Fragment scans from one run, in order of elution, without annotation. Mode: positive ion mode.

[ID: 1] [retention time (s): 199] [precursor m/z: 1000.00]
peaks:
53.003 : 40; 53.039 : 79; 70.065 : 100; 72.937 : 50; 90.948 : 34
98.984 : 82; 107.049 : 82; 113.964 : 75; 136.076 : 44; 146.060 : 44

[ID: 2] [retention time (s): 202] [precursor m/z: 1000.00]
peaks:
53.003 : 30; 53.039 : 70; 70.065 : 100; 72.937 : 36; 81.034 : 31
98.984 : 61; 107.049 : 82; 113.964 : 57; 136.076 : 47; 146.060 : 37

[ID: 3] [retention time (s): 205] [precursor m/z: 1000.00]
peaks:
53.003 : 26; 53.039 : 57; 63.998 : 22; 70.065 : 100; 72.937 : 28
81.034 : 25; 98.984 : 56; 107.049 : 65; 113.964 : 47; 136.076 : 39

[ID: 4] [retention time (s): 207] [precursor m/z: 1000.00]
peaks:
53.003 : 22; 53.039 : 40; 70.065 : 100; 72.937 : 25; 81.034 : 16
90.948 : 16; 98.984 : 48; 107.049 : 43; 113.964 : 36; 136.076 : 31

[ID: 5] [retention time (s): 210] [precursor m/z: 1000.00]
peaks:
53.003 : 16; 53.039 : 17; 70.065 : 100; 72.937 : 16; 98.060 : 16
98.984 : 36; 107.049 : 25; 113.964 : 25; 126.031 : 16; 136.076 : 32

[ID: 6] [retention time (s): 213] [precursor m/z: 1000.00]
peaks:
70.065 : 100; 72.081 : 22; 72.937 : 14; 98.060 : 20; 98.984 : 27
107.049 : 21; 113.964 : 17; 126.031 : 17; 136.076 : 33; 197.129 : 17

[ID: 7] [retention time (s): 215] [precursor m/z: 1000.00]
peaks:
70.065 : 100; 72.081 : 31; 98.060 : 19; 98.984 : 19; 107.049 : 15
113.964 : 12; 126.031 : 16; 136.076 : 28; 154.074 : 11; 197.128 : 22

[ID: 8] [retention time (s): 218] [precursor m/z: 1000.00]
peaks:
70.065 : 100; 72.081 : 41; 98.060 : 23; 98.984 : 16; 100.076 : 10
113.964 : 9; 124.112 : 12; 136.076 : 14; 154.074 : 11; 197.129 : 23

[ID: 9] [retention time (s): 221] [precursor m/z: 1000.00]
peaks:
70.065 : 100; 72.081 : 59; 98.060 : 32; 98.984 : 17; 100.076 : 11
113.964 : 11; 124.112 : 17; 154.074 : 14; 169.134 : 13; 197.129 : 29

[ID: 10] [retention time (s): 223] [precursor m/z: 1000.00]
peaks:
55.055 : 9; 70.065 : 100; 72.081 : 80; 98.060 : 41; 98.984 : 16
100.076 : 12; 124.112 : 21; 154.074 : 15; 169.133 : 14; 197.128 : 34

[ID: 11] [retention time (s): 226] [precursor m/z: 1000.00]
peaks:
55.055 : 8; 70.065 : 100; 72.081 : 94; 98.060 : 50; 98.984 : 11
100.076 : 12; 124.112 : 21; 154.074 : 16; 169.133 : 16; 197.129 : 34

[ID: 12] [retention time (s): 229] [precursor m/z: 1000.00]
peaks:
55.055 : 10; 70.065 : 100; 72.081 : 99; 98.060 : 53; 98.984 : 13
100.076 : 11; 124.112 : 23; 154.074 : 18; 169.134 : 16; 197.129 : 31

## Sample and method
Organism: Actinokineospora sp. EG49
Mass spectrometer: Q Exactive
Sample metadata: strain: EG49; method: Q Exactive
Dataset: Actinokineospora EG49 elicitation
